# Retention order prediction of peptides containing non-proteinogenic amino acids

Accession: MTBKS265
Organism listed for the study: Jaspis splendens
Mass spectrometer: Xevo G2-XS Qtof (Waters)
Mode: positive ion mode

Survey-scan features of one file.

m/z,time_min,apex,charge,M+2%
834.168,12.74,3.0e2,-,-
147.928,12.74,3.8e2,-,-
1024.803,12.74,3.4e2,-,-
115.089,12.75,3.0e2,-,-
1001.809,12.75,2.8e2,-,-
980.306,12.75,3.3e2,-,-
833.691,12.75,6.2e2,-,-
588.395,12.76,4.1e2,-,-
1024.314,12.76,2.8e2,-,-
70.990,12.76,4.3e2,-,-
454.830,12.76,2.6e2,-,-
103.960,12.76,5.5e2,-,-
102.964,12.76,5.2e2,-,-
190.980,12.76,4.3e2,-,-
116.952,12.76,4.0e2,-,-
267.904,12.76,3.9e2,-,-
114.015,12.76,3.5e2,-,-
78.999,12.76,6.4e2,-,-
187.989,12.76,6.3e2,-,-
146.954,12.76,6.2e2,-,-
93.503,12.76,6.1e2,-,-
97.966,12.76,5.9e2,-,-
100.967,12.76,5.6e2,-,-
161.967,12.76,5.0e2,-,-
443.815,12.76,4.5e2,-,-
202.993,12.76,3.2e2,-,-
479.182,12.77,5.4e2,-,-
314.902,12.77,3.8e2,-,-
113.964,12.77,2.6e2,-,-
270.902,12.77,2.6e2,-,-
288.890,12.77,6.4e2,-,-
406.811,12.77,3.5e2,-,-
156.997,12.77,3.6e2,-,-
144.956,12.77,6.4e2,-,-
156.988,12.77,5.4e2,-,-
263.870,12.77,4.7e2,-,-
315.931,12.77,4.4e2,-,-
372.793,12.77,4.0e2,-,-
306.897,12.77,5.8e2,-,-
180.967,12.77,5.3e2,-,-
181.986,12.77,4.6e2,-,-
303.909,12.77,3.8e2,-,-
88.077,12.77,3.6e2,-,-
109.974,12.77,3.1e2,-,-
125.986,12.78,5.1e2,-,-
225.003,12.78,3.3e2,-,-
284.921,12.78,2.9e2,-,-
219.929,12.78,2.6e2,-,-
267.897,12.78,4.9e2,-,-
96.970,12.78,3.6e2,-,-
179.991,12.78,3.2e2,-,-
443.831,12.78,2.7e2,-,-
144.983,12.78,5.2e2,-,-
187.980,12.78,3.8e2,-,-
172.984,12.78,3.1e2,-,-
158.972,12.78,2.9e2,-,-
101.507,12.78,6.0e2,-,-
343.923,12.78,4.9e2,-,-
112.968,12.78,3.5e2,-,-
156.974,12.78,3.3e2,-,-
306.892,12.78,5.7e2,-,-
146.987,12.78,2.7e2,-,-
303.900,12.79,5.7e2,-,-
258.911,12.79,3.5e2,-,-
109.969,12.79,3.2e2,-,-
314.905,12.79,3.5e2,-,-
91.004,12.79,5.0e2,-,-
295.901,12.79,3.2e2,-,-
111.516,12.79,6.6e2,-,-
140.947,12.79,4.1e2,-,-
126.969,12.79,3.6e2,-,-
443.821,12.79,2.6e2,-,-
91.011,12.79,6.3e2,-,-
186.955,12.79,6.1e2,-,-
146.975,12.79,5.4e2,-,-
256.915,12.79,4.4e2,-,-
299.888,12.79,3.8e2,-,-
109.963,12.79,3.8e2,-,-
155.970,12.80,4.5e2,-,-
245.876,12.80,2.9e2,-,-
110.976,12.80,4.7e2,-,-
200.969,12.80,4.4e2,-,-
108.024,12.80,4.0e2,-,-
141.935,12.80,5.2e2,-,-
69.992,12.80,3.7e2,-,-
113.939,12.80,2.8e2,-,-
92.966,12.81,4.2e2,-,-
354.929,12.81,3.0e2,-,-
113.019,12.81,3.8e2,-,-
341.908,12.81,3.5e2,-,-
224.984,12.81,3.3e2,-,-
103.954,12.81,3.1e2,-,-
117.966,12.81,2.6e2,-,-
146.980,12.81,4.4e2,-,-
313.902,12.81,6.4e2,-,-
300.898,12.81,5.5e2,-,-
159.967,12.81,3.6e2,-,-
184.963,12.82,2.8e2,-,-
124.959,12.82,3.4e2,-,-
93.503,12.82,2.7e2,-,-
159.945,12.82,2.8e2,-,-
155.966,12.82,3.7e2,-,-
179.995,12.82,3.6e2,-,-
186.950,12.83,4.0e2,-,-
304.898,12.83,2.8e2,-,-
101.964,12.83,2.7e2,-,-
138.982,12.83,4.7e2,-,-
103.952,12.83,3.5e2,-,-
213.889,12.83,2.8e2,-,-
141.934,12.83,2.8e2,-,-
108.967,12.83,5.8e2,-,-
158.000,12.83,4.3e2,-,-
180.966,12.83,3.4e2,-,-
159.971,12.83,3.2e2,-,-
109.962,12.83,3.2e2,-,-
158.969,12.84,6.3e2,-,-
100.015,12.84,4.3e2,-,-
200.970,12.84,4.4e2,-,-
110.976,12.84,3.3e2,-,-
165.985,12.84,2.6e2,-,-
125.967,12.84,4.9e2,-,-
139.968,12.84,2.8e2,-,-
159.944,12.84,3.1e2,-,-
143.971,12.84,3.0e2,-,-
98.962,12.84,2.9e2,-,-
301.893,12.84,2.7e2,-,-
110.027,12.84,5.2e2,-,-
130.008,12.84,3.3e2,-,-
124.955,12.84,3.2e2,-,-
139.966,12.85,5.3e2,-,-
97.965,12.85,4.0e2,-,-
180.968,12.85,3.2e2,-,-
103.955,12.86,2.8e2,-,-
90.516,12.86,2.7e2,-,-
130.967,12.86,2.7e2,-,-
110.978,12.86,4.3e2,-,-
98.518,12.86,3.8e2,-,-
195.992,12.86,5.3e2,-,-
158.004,12.86,4.6e2,-,-
99.966,12.86,4.1e2,-,-
165.982,12.86,3.6e2,-,-
131.929,12.86,3.4e2,-,-
184.961,12.86,3.3e2,-,-
90.008,12.87,5.0e2,-,-
328.888,12.87,2.6e2,-,-
186.958,12.87,4.5e2,-,-
224.992,12.87,3.8e2,-,-
258.883,12.87,2.8e2,-,-
90.010,12.87,4.1e2,-,-
224.986,12.87,3.0e2,-,-
155.969,12.87,2.8e2,-,-
157.999,12.87,3.5e2,-,-
90.515,12.87,3.0e2,-,-
341.904,12.87,2.9e2,-,-
299.887,12.87,2.9e2,-,-
178.991,12.88,6.4e2,-,-
154.986,12.88,5.5e2,-,-
112.014,12.88,5.2e2,-,-
130.962,12.88,3.1e2,-,-
301.898,12.88,2.8e2,-,-
98.521,12.88,4.2e2,-,-
97.972,12.88,4.9e2,-,-
112.019,12.88,4.9e2,-,-
213.887,12.88,2.6e2,-,-
200.975,12.88,4.2e2,-,-
126.966,12.88,3.8e2,-,-
91.505,12.89,6.4e2,-,-
302.895,12.89,5.2e2,-,-
184.986,12.89,4.9e2,-,-
313.911,12.89,4.1e2,-,-
99.013,12.89,2.7e2,-,-
126.976,12.89,3.9e2,-,-
90.004,12.89,2.7e2,-,-
128.952,12.89,3.1e2,-,-
186.956,12.89,4.9e2,-,-
178.988,12.89,3.1e2,-,-
139.990,12.90,4.4e2,-,-
96.966,12.90,4.4e2,-,-
90.007,12.90,3.6e2,-,-
184.973,12.90,2.9e2,-,-
97.975,12.90,3.0e2,-,-
302.899,12.90,3.2e2,-,-
124.956,12.90,3.1e2,-,-
115.972,12.90,2.6e2,-,-
130.966,12.91,4.2e2,-,-
100.012,12.91,2.9e2,-,-
91.509,12.91,5.2e2,-,-
108.968,12.91,3.2e2,-,-
130.972,12.91,2.7e2,-,-
90.513,12.92,4.5e2,-,-
258.891,12.92,3.4e2,-,-
139.980,12.92,3.2e2,-,-
143.962,12.92,5.4e2,-,-
112.959,12.92,3.4e2,-,-
259.872,12.92,3.6e2,-,-
139.962,12.93,3.5e2,-,-
313.901,12.93,3.1e2,-,-
145.934,12.93,2.7e2,-,-
140.951,12.93,5.9e2,-,-
142.959,12.93,4.3e2,-,-
